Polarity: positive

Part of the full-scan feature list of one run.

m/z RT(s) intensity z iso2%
267.132 194 1.6e1 - -
600.156 194 3.0e0 - -
208.944 195 7.6e0 - -
143.039 195 4.1e0 - -
126.962 196 3.0e0 - -
265.150 196 5.1e0 - -
111.020 197 2.8e1 - -
158.004 197 2.0e1 - -
113.025 197 4.1e0 - -
112.959 197 1.2e1 - -
115.969 198 1.0e1 - -
112.016 198 1.1e1 - -
131.934 198 2.0e0 - -
156.971 199 8.1e0 - -
186.958 200 4.1e1 - -
143.048 200 4.1e0 - -
321.080 200 3.0e0 - -
111.519 201 4.1e0 - -
152.997 201 2.0e0 - -
209.150 201 1.5e1 - -
169.978 201 1.1e1 - -
478.184 201 2.0e0 - -
111.022 202 2.4e1 - -
208.948 202 6.1e0 - -
599.157 203 1.8e1 - -
600.178 203 8.1e0 - -
323.165 203 1.5e1 - -
241.892 204 7.1e0 - -
163.100 204 4.1e0 - -
156.961 204 6.1e0 - -
117.974 204 5.1e0 - -
115.964 205 1.6e1 - -
568.091 205 4.1e0 - -
200.002 205 3.0e0 - -
110.020 206 1.2e1 - -
145.934 206 1.7e1 - -
129.996 206 6.1e0 - -
124.960 208 3.0e0 - -
166.099 208 3.0e0 - -
110.028 208 8.1e0 - -
